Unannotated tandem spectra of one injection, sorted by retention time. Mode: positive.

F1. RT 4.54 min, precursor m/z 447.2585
(110.0756, 6) (124.0803, 8) (134.0308, 6)
(140.1108, 6) (156.0811, 6) (253.1967, 5)
(375.2364, 100) (376.2390, 17) (445.2477, 5)
(447.2591, 84)

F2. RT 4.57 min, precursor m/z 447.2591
(110.0750, 4) (124.0801, 4) (136.0668, 4)
(140.1118, 5) (156.0805, 4) (351.1869, 4)
(375.2379, 100) (376.2397, 22) (445.2594, 5)
(447.2588, 84)

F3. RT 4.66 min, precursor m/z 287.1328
(85.0338, 59) (144.1066, 15) (145.1059, 9)
(147.1209, 11) (162.1164, 50) (163.9729, 55)
(181.9824, 63) (199.9930, 100) (203.1084, 10)
(218.0031, 23)

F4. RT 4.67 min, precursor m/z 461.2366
(132.1061, 11) (133.1049, 6) (144.1064, 26)
(177.0562, 7) (331.2130, 11) (389.2161, 100)
(390.2204, 15) (403.2350, 7) (459.2836, 9)
(461.2387, 95)

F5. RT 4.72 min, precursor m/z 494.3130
(136.0804, 22) (245.1552, 69) (258.1895, 90)
(287.1671, 100) (304.1943, 35) (312.2002, 53)
(313.1841, 24) (330.2085, 42) (419.2600, 40)
(491.2845, 73)

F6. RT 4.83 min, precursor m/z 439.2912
(85.0331, 17) (103.0815, 21) (123.0479, 49)
(131.0747, 100) (137.0631, 14) (249.1881, 18)
(277.1817, 40) (379.2118, 10) (382.3212, 18)
(439.2913, 11)

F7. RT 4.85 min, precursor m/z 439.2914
(85.0339, 17) (103.0798, 37) (123.0484, 16)
(131.0744, 100) (133.1048, 11) (137.0638, 84)
(250.1459, 10) (277.1858, 19) (308.0691, 22)
(351.0880, 20)

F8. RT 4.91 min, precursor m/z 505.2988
(149.1024, 2) (355.2654, 8) (373.2742, 3)
(433.2014, 2) (433.2776, 66) (434.2817, 17)
(435.2849, 3) (503.2918, 4) (503.3342, 3)
(505.2998, 100)

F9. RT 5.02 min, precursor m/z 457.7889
(131.0734, 15) (133.1044, 7) (159.1196, 12)
(355.2645, 20) (356.2689, 10) (389.2530, 100)
(390.2584, 9) (429.2284, 11) (431.2632, 13)
(447.2409, 15)

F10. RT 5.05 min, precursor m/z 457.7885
(131.0746, 8) (133.1061, 8) (145.1045, 10)
(159.1208, 11) (351.1862, 9) (355.2633, 11)
(389.2541, 100) (390.2585, 13) (431.2644, 12)
(455.2612, 9)

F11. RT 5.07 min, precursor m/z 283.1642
(145.1050, 22) (159.1199, 31) (187.1105, 27)
(197.1111, 19) (200.1160, 18) (206.1169, 60)
(215.1226, 82) (224.1276, 100) (233.1342, 30)
(271.1231, 18)

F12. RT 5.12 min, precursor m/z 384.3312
(72.0869, 15) (93.0747, 6) (95.0901, 8)
(121.1059, 6) (133.1069, 5) (147.1203, 6)
(348.2912, 100) (349.2957, 31) (365.3175, 40)
(366.3212, 13)

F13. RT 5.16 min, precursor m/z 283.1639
(95.0898, 15) (159.1210, 16) (161.1369, 15)
(196.0980, 20) (197.1108, 15) (200.1167, 17)
(206.1180, 40) (215.1230, 88) (224.1281, 100)
(233.1336, 35)

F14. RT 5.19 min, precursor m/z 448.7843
(124.0799, 24) (140.1109, 15) (159.1208, 13)
(161.1345, 12) (355.2650, 36) (356.2686, 12)
(411.2226, 10) (429.2328, 37) (446.2667, 13)
(447.2428, 100)

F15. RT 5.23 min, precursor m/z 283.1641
(105.0741, 29) (119.0894, 17) (145.1052, 17)
(159.1219, 20) (197.1110, 17) (200.1173, 21)
(206.1186, 46) (215.1230, 77) (224.1281, 100)
(233.1330, 36)

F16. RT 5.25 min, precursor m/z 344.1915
(95.0914, 5) (139.0247, 10) (155.1480, 14)
(222.1880, 41) (223.1772, 9) (239.1495, 100)
(240.1518, 11) (240.2021, 13) (284.1722, 6)
(344.1884, 7)

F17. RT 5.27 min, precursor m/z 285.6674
(105.0752, 15) (145.1040, 15) (159.1201, 24)
(171.1204, 14) (190.0978, 15) (196.0972, 17)
(206.1172, 48) (215.1229, 79) (224.1281, 100)
(233.1325, 28)

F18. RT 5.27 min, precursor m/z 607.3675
(289.1555, 3) (467.2431, 6) (485.2576, 14)
(486.2625, 3) (535.3476, 16) (536.3506, 6)
(565.2128, 3) (583.2230, 2) (587.2606, 2)
(607.3670, 100)

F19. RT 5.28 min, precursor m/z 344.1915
(95.0923, 8) (139.0254, 11) (155.1468, 9)
(222.1897, 29) (223.1734, 14) (239.1494, 100)
(240.1522, 11) (240.1986, 12) (258.1553, 6)
(344.1893, 7)

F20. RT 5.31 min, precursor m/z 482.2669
(158.1004, 33) (169.1375, 21) (176.1110, 92)
(188.1474, 38) (245.1675, 22) (289.1937, 96)
(290.1961, 20) (317.1830, 35) (335.1916, 100)
(353.2026, 67)

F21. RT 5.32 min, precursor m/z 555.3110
(85.0340, 14) (119.0901, 8) (130.0540, 19)
(144.1048, 10) (183.0676, 7) (189.1672, 11)
(333.2083, 22) (457.3312, 7) (553.2971, 10)
(555.3110, 100)

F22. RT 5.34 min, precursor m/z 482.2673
(158.1001, 26) (169.1372, 19) (176.1103, 68)
(188.1462, 28) (241.1579, 20) (289.1938, 60)
(317.1825, 31) (335.1918, 100) (336.1954, 14)
(353.2032, 75)

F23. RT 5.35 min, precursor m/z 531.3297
(407.1105, 9) (445.2253, 6) (447.2422, 6)
(461.2741, 15) (463.2387, 29) (464.2392, 6)
(465.2533, 10) (481.2504, 17) (529.3152, 93)
(531.3299, 100)

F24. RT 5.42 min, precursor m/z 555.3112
(85.0334, 22) (122.0318, 7) (130.0902, 11)
(144.1059, 12) (164.0411, 7) (183.0688, 6)
(189.1671, 8) (274.1136, 7) (333.2085, 22)
(555.3113, 100)

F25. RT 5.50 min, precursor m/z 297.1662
(123.0478, 100) (145.0740, 12) (154.0790, 32)
(160.0616, 11) (174.0939, 47) (191.0612, 10)
(203.1134, 37) (232.1348, 17) (249.1053, 9)
(261.1558, 9)

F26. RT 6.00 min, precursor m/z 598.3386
(146.0640, 66) (147.0663, 10) (162.0585, 100)
(190.0533, 65) (191.0561, 9) (208.0634, 86)
(209.0677, 9) (355.2647, 86) (356.2684, 23)
(462.2673, 12)

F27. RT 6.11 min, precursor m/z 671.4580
(103.0799, 19) (117.0954, 13) (131.0740, 100)
(132.0779, 9) (161.1352, 4) (175.1354, 8)
(189.1133, 13) (278.2202, 4) (357.2753, 5)
(669.4814, 5)

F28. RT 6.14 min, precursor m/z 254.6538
(91.0592, 52) (93.0746, 68) (95.0901, 51)
(105.0745, 52) (107.0896, 80) (130.0492, 56)
(137.0590, 49) (170.0807, 65) (177.0901, 56)
(225.1352, 100)

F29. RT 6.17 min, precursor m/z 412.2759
(135.1199, 15) (147.1208, 16) (161.1357, 15)
(175.1515, 12) (215.1824, 11) (247.1718, 16)
(275.2036, 11) (357.2804, 100) (358.2840, 22)
(395.2264, 13)

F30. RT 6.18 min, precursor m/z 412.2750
(109.1062, 12) (119.0894, 15) (135.1199, 15)
(147.1204, 13) (149.1366, 14) (161.1353, 21)
(215.1819, 14) (247.1722, 17) (357.2806, 100)
(358.2841, 26)

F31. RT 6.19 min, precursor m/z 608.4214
(247.1725, 5) (357.2809, 100) (358.2854, 33)
(429.2298, 6) (431.2466, 17) (447.2433, 17)
(449.2578, 41) (450.2621, 13) (467.2675, 17)
(468.2733, 7)

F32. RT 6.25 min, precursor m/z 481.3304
(184.0773, 7) (306.2809, 100) (307.2849, 32)
(308.2907, 3) (397.2714, 5) (432.2552, 4)
(437.2657, 14) (450.2643, 4) (479.2802, 5)
(481.3290, 66)

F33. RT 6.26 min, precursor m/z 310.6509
(123.0484, 21) (202.0199, 27) (204.0375, 20)
(220.0306, 28) (222.0470, 25) (230.0147, 27)
(238.0416, 38) (240.0564, 23) (248.0256, 67)
(266.0362, 100)

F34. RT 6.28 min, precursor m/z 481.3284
(133.1045, 8) (147.1215, 8) (184.0733, 11)
(306.2818, 100) (307.2862, 34) (357.2753, 7)
(437.2640, 19) (450.2642, 13) (479.2890, 16)
(481.3281, 73)

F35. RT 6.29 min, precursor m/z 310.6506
(123.0486, 17) (202.0207, 22) (204.0361, 17)
(220.0291, 32) (222.0468, 19) (230.0155, 29)
(238.0412, 46) (240.0554, 25) (248.0247, 62)
(266.0363, 100)

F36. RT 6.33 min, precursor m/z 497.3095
(131.0749, 9) (165.0957, 6) (184.0772, 7)
(327.1949, 4) (333.2419, 9) (357.2764, 4)
(461.2919, 11) (461.7915, 8) (495.3090, 100)
(497.3074, 57)

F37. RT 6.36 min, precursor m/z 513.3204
(118.0895, 2) (413.2357, 5) (415.2813, 2)
(431.2468, 3) (449.2578, 5) (493.2952, 6)
(494.2913, 2) (495.3065, 4) (511.3034, 36)
(513.3206, 100)

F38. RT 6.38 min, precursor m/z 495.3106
(165.0941, 13) (184.0766, 6) (205.1267, 5)
(327.1928, 5) (333.2423, 9) (355.1919, 4)
(411.2541, 7) (461.2885, 7) (461.7998, 5)
(495.3098, 100)

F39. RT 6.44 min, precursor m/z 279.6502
(104.1116, 65) (112.9958, 23) (125.0031, 33)
(131.0058, 26) (136.9348, 21) (154.9450, 27)
(180.9599, 36) (184.0771, 100) (198.9716, 37)
(216.9803, 24)

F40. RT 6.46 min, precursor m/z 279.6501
(104.1122, 48) (112.9949, 25) (125.0041, 32)
(131.0049, 28) (136.9343, 33) (154.9447, 23)
(162.9514, 27) (172.9553, 22) (180.9597, 30)
(184.0758, 100)

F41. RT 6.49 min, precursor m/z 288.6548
(81.0750, 4) (112.9943, 4) (119.0900, 3)
(121.1052, 4) (172.9557, 4) (191.0749, 6)
(209.0834, 4) (218.0601, 11) (233.0833, 100)
(234.0851, 16)

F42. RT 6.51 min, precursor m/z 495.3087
(165.0947, 10) (184.0765, 19) (188.1469, 8)
(222.1305, 22) (223.1335, 5) (327.1983, 5)
(335.2126, 9) (411.2505, 7) (412.2521, 5)
(495.3081, 100)

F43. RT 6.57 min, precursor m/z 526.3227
(103.0802, 3) (131.0736, 12) (165.0939, 11)
(201.0993, 5) (230.1219, 4) (259.1393, 4)
(490.3139, 28) (490.8164, 10) (491.3176, 7)
(526.3237, 100)

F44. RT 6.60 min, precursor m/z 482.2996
(109.1064, 4) (131.0726, 7) (189.1285, 5)
(201.1041, 6) (308.2971, 100) (309.3020, 23)
(446.2852, 13) (446.7912, 8) (479.2774, 6)
(482.2992, 77)

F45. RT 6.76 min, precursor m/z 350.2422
(95.0916, 37) (109.1048, 50) (123.0484, 79)
(184.1134, 49) (193.1190, 69) (202.1267, 39)
(302.2265, 36) (332.2281, 73) (335.1891, 100)
(350.2394, 69)

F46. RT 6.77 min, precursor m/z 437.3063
(105.0758, 7) (155.0172, 8) (165.0951, 21)
(185.1333, 6) (266.2870, 100) (267.2892, 15)
(284.2969, 22) (337.2101, 8) (353.1814, 7)
(364.2607, 7)

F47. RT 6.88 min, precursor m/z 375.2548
(95.0900, 10) (123.0484, 11) (123.0833, 8)
(151.0795, 100) (152.0826, 9) (163.0790, 9)
(191.1096, 15) (205.1241, 10) (337.2050, 13)
(355.2184, 10)

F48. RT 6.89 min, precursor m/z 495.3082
(104.1100, 3) (125.0014, 2) (147.1212, 2)
(155.0140, 2) (165.0937, 6) (184.0763, 18)
(350.7469, 2) (477.2951, 3) (493.2899, 7)
(495.3076, 100)

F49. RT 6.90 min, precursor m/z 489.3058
(103.0404, 4) (117.0965, 5) (165.0944, 6)
(205.1270, 4) (231.1436, 4) (375.1967, 4)
(443.2530, 4) (453.2907, 4) (487.3371, 10)
(489.3053, 100)

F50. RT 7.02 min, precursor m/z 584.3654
(89.0643, 2) (103.0778, 3) (131.0740, 16)
(259.1361, 3) (517.3190, 2) (548.3541, 36)
(548.8563, 16) (549.3587, 6) (549.8623, 2)
(584.3652, 100)

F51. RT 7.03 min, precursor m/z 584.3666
(103.0789, 2) (131.0739, 14) (135.1210, 2)
(189.1158, 2) (259.1406, 2) (517.3173, 2)
(548.3560, 25) (548.8603, 13) (549.3605, 6)
(584.3660, 100)

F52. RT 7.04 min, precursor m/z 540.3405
(103.0790, 4) (117.0956, 3) (131.0748, 13)
(201.0998, 6) (259.1405, 3) (504.3300, 32)
(504.8301, 23) (505.3322, 7) (524.1179, 4)
(540.3392, 100)

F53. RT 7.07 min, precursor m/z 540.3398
(117.0940, 2) (131.0740, 7) (201.0986, 2)
(230.1170, 2) (415.2560, 2) (418.0734, 2)
(504.3273, 14) (504.8274, 10) (505.3295, 4)
(540.3396, 100)

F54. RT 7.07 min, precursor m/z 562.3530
(117.0950, 3) (131.0737, 8) (175.1375, 2)
(259.1395, 1) (327.1797, 2) (526.3412, 15)
(526.8447, 8) (527.3430, 3) (533.3508, 2)
(562.3527, 100)

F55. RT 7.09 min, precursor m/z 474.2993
(109.1057, 8) (131.0749, 7) (135.1211, 10)
(139.0784, 6) (165.0946, 38) (191.1090, 6)
(438.2900, 36) (438.7915, 19) (439.2983, 7)
(474.3001, 100)

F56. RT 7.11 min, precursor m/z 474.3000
(109.1046, 6) (131.0754, 8) (165.0953, 18)
(205.1228, 5) (230.1210, 7) (259.1418, 7)
(438.2912, 41) (438.7931, 22) (439.2946, 9)
(474.2996, 100)

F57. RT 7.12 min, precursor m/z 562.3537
(103.0427, 3) (109.1069, 1) (117.0948, 4)
(184.0789, 2) (353.1962, 1) (526.3393, 5)
(526.8431, 4) (527.3479, 2) (533.3486, 4)
(562.3527, 100)

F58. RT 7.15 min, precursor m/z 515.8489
(87.0500, 39) (117.0963, 70) (131.0738, 44)
(375.2041, 54) (482.3144, 96) (489.3264, 62)
(491.2796, 55) (513.3194, 69) (513.3525, 86)
(514.2642, 100)

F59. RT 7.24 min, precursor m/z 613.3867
(103.0780, 3) (117.0949, 3) (131.0739, 19)
(230.1210, 3) (259.1376, 2) (577.3770, 24)
(577.8759, 15) (578.3799, 7) (610.3615, 2)
(613.3879, 100)

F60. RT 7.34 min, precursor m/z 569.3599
(103.0429, 2) (117.0957, 3) (165.0953, 3)
(175.1342, 1) (361.1819, 2) (477.2677, 2)
(533.3469, 2) (540.3571, 1) (540.8575, 1)
(569.3612, 100)

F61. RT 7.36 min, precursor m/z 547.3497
(117.0952, 2) (184.0759, 2) (375.2005, 2)
(487.2799, 3) (511.3398, 2) (511.8407, 2)
(518.3423, 2) (523.3309, 2) (545.3796, 2)
(547.3480, 100)

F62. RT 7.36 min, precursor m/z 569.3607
(87.0484, 1) (103.0437, 2) (117.0960, 2)
(165.0949, 3) (175.1345, 2) (361.1832, 2)
(533.3442, 2) (533.8420, 1) (540.3571, 2)
(569.3610, 100)

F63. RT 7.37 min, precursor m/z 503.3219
(117.0947, 4) (122.0317, 6) (131.0754, 5)
(230.1174, 3) (467.3110, 38) (467.8130, 30)
(468.3174, 6) (468.8158, 3) (501.3573, 16)
(503.3208, 100)

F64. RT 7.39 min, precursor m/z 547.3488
(104.1109, 2) (117.0952, 2) (175.1367, 2)
(184.0770, 7) (375.2062, 2) (487.2867, 2)
(518.3475, 2) (518.8450, 2) (523.3320, 2)
(547.3475, 100)

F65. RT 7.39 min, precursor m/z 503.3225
(95.0907, 3) (131.0738, 5) (467.3138, 27)
(467.8101, 16) (468.3127, 9) (500.3437, 3)
(500.3840, 4) (501.2236, 3) (501.3561, 100)
(503.3223, 85)

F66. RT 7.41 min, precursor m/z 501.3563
(131.0743, 4) (230.1192, 1) (467.3101, 8)
(467.8173, 4) (483.3415, 1) (498.3299, 2)
(498.3580, 2) (499.2823, 1) (499.3703, 8)
(501.3577, 100)

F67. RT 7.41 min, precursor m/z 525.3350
(104.1121, 16) (125.0038, 3) (131.0759, 3)
(184.0772, 63) (185.0792, 5) (341.3062, 4)
(496.3304, 5) (496.8282, 3) (506.3655, 3)
(525.3356, 100)

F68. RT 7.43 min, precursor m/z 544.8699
(117.0935, 47) (175.1339, 75) (433.2512, 51)
(487.2829, 100) (518.3544, 64) (518.8390, 37)
(542.3013, 67) (543.2925, 39) (543.3289, 53)

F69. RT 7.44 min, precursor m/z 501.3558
(131.0743, 1) (149.1378, 1) (467.3106, 4)
(467.8098, 2) (498.3666, 1) (499.3331, 4)
(499.3706, 5) (501.3559, 100)

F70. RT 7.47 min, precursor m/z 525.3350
(86.1014, 4) (104.1113, 14) (117.0588, 3)
(125.0049, 3) (184.0768, 50) (341.3085, 4)
(496.3322, 7) (496.8309, 5) (523.3141, 5)
(525.3348, 100)

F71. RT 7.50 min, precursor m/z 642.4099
(117.0949, 8) (131.0744, 7) (165.0941, 9)
(175.1364, 5) (469.3666, 12) (470.3730, 2)
(606.3950, 6) (606.8995, 5) (607.4016, 4)
(642.4092, 100)

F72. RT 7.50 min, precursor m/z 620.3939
(103.0798, 2) (117.0946, 4) (131.0738, 8)
(175.1343, 2) (540.0092, 3) (584.3848, 11)
(584.8899, 9) (585.3960, 3) (617.3919, 2)
(620.3953, 100)

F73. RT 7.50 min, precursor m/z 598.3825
(103.0801, 2) (117.0938, 3) (123.0478, 2)
(131.0743, 7) (175.1357, 1) (233.1779, 1)
(562.3718, 10) (562.8715, 6) (563.3738, 2)
(598.3821, 100)

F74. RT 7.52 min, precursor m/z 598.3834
(87.0496, 1) (117.0967, 4) (131.0737, 3)
(175.1372, 3) (457.3324, 2) (562.3703, 6)
(562.8720, 3) (563.3746, 1) (569.3787, 1)
(598.3812, 100)

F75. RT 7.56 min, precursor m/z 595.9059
(103.0428, 47) (117.0955, 100) (175.1365, 80)
(303.1440, 29) (361.1866, 55) (419.2293, 30)
(457.3271, 31) (477.2710, 45) (562.3705, 37)
(569.3802, 44)

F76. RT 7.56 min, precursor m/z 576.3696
(115.0796, 2) (117.0952, 3) (157.1052, 2)
(175.1362, 3) (233.1773, 2) (540.3600, 2)
(540.8588, 2) (547.3674, 3) (547.8710, 2)
(576.3698, 100)

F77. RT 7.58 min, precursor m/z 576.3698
(87.0502, 2) (117.0943, 2) (175.1373, 1)
(233.1780, 1) (276.0679, 5) (375.1986, 1)
(433.2379, 2) (491.2852, 2) (547.3692, 2)
(576.3687, 100)

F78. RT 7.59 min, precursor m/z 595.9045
(103.0434, 54) (117.0952, 100) (175.1360, 95)
(233.1783, 46) (361.1824, 41) (419.2343, 37)
(477.2648, 55) (535.3145, 69) (569.3812, 59)
(569.8821, 41)

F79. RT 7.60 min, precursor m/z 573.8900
(87.0481, 32) (117.0944, 69) (131.0753, 27)
(175.1350, 27) (233.1752, 29) (276.0680, 100)
(375.2018, 44) (540.3586, 29) (547.3613, 44)
(547.8693, 39)

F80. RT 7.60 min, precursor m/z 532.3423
(117.0975, 2) (131.0747, 6) (233.1764, 2)
(259.1429, 2) (487.3308, 2) (496.3329, 36)
(496.8323, 22) (497.3330, 7) (532.3434, 100)

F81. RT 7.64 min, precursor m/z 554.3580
(87.0487, 2) (117.0592, 2) (133.0921, 2)
(175.1355, 3) (313.1979, 2) (389.2139, 2)
(505.3027, 2) (525.3558, 6) (525.8495, 3)
(554.3556, 100)

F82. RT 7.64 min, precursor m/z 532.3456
(117.0949, 14) (131.0724, 8) (175.1338, 8)
(181.0823, 5) (496.3320, 38) (496.8328, 23)
(497.3438, 6) (497.8474, 5) (529.3431, 7)
(532.3431, 100)

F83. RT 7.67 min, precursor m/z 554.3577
(117.0957, 2) (142.9417, 2) (175.1363, 3)
(447.2613, 2) (447.2979, 2) (505.2994, 2)
(518.3486, 2) (525.3521, 5) (525.8572, 2)
(554.3567, 100)

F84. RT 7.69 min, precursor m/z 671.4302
(108.0918, 2) (117.0938, 7) (131.0743, 7)
(175.1369, 7) (233.1782, 2) (635.4255, 7)
(635.9190, 9) (636.4178, 3) (642.9329, 2)
(671.4296, 100)

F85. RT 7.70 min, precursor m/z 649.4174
(103.0448, 3) (117.0968, 4) (131.0741, 13)
(175.1400, 4) (335.2579, 9) (336.2601, 4)
(613.4078, 10) (613.9073, 5) (614.4108, 4)
(649.4160, 100)

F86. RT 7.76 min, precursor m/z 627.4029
(103.0438, 2) (117.0945, 4) (175.1356, 3)
(233.1781, 2) (361.1856, 2) (389.2538, 2)
(419.2271, 2) (593.3510, 2) (598.9043, 2)
(627.4022, 100)

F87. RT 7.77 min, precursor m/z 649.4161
(103.0429, 2) (117.0951, 6) (175.1381, 4)
(335.2565, 2) (463.2505, 2) (471.3791, 4)
(579.3312, 2) (620.9103, 2) (637.3787, 2)
(649.4166, 100)

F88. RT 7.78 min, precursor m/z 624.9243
(117.0946, 73) (175.1370, 61) (233.1744, 33)
(361.1848, 32) (419.2281, 27) (535.3080, 31)
(593.3484, 31) (598.3979, 35) (621.4118, 34)
(622.0296, 100)

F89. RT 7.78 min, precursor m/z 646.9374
(103.0425, 42) (117.0955, 94) (165.0932, 39)
(175.1366, 55) (331.2235, 41) (405.2070, 39)
(471.3786, 100) (472.3856, 38) (643.4316, 62)
(643.9286, 58)

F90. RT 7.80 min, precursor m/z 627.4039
(103.0431, 1) (117.0959, 2) (175.1362, 2)
(389.2519, 2) (419.2253, 2) (535.3099, 2)
(593.3517, 3) (598.3945, 2) (598.9028, 2)
(627.4022, 100)

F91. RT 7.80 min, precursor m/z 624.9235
(103.0427, 27) (117.0953, 37) (175.1368, 44)
(233.1776, 25) (361.1807, 31) (535.3065, 25)
(593.3475, 20) (598.4011, 31) (621.4087, 36)
(622.0258, 100)

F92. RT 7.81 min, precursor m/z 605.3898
(117.0952, 3) (165.0943, 17) (166.0992, 2)
(175.1366, 2) (313.1998, 2) (375.1966, 2)
(433.2415, 2) (491.2873, 2) (576.3843, 2)
(605.3898, 100)

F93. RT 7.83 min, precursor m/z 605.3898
(103.0425, 2) (117.0953, 3) (165.0945, 13)
(175.1384, 2) (375.1973, 2) (433.2417, 2)
(491.2831, 2) (576.3831, 2) (603.4139, 2)
(605.3901, 100)

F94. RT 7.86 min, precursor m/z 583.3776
(87.0500, 2) (117.0934, 2) (331.1749, 2)
(389.2147, 1) (389.2540, 2) (554.3750, 5)
(554.8746, 4) (555.8781, 1) (563.3391, 2)
(583.3776, 100)

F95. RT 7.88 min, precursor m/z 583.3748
(117.0574, 1) (117.0954, 4) (131.0769, 2)
(145.0885, 2) (175.1361, 2) (389.2220, 2)
(554.3777, 6) (554.8721, 4) (555.3784, 1)
(583.3762, 100)

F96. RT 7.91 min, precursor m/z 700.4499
(99.0852, 2) (103.0426, 2) (117.0943, 5)
(131.0744, 2) (157.1055, 2) (158.0769, 2)
(175.1351, 4) (233.1758, 3) (664.4373, 2)
(700.4492, 100)

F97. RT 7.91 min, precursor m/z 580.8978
(117.0585, 100) (117.0929, 65) (145.0894, 71)
(175.1361, 78) (313.1975, 61) (331.1806, 48)
(389.2206, 93) (554.3702, 94) (554.8738, 45)
(563.3374, 43)

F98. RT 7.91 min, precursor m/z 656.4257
(103.0437, 2) (115.0797, 2) (117.0950, 6)
(131.0731, 8) (175.1346, 5) (233.1770, 2)
(313.2009, 2) (620.4099, 4) (621.4163, 2)
(656.4230, 100)

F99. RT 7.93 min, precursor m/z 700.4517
(99.0844, 2) (103.0434, 2) (117.0960, 7)
(131.0745, 2) (175.1353, 3) (233.1767, 4)
(389.2549, 2) (671.4446, 2) (681.4019, 2)
(700.4512, 100)

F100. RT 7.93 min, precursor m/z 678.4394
(103.0436, 2) (117.0959, 6) (131.0746, 3)
(157.1080, 2) (175.1361, 6) (233.1766, 3)
(255.1620, 2) (405.2102, 2) (642.9323, 3)
(678.4362, 100)

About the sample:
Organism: Mus musculus
Instrument: impact
Sample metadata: method: LC-MS C18 positive ESI, maXis Impact; latitude and longitude as deposited: 32.84 N, 117.26 W; health: Chagas disease (infected); treatment: Trypanosoma cruzi infection (CL+Luc); infection phase: post; time: day 7 post-infection; material: feces; extract: 50% methanol
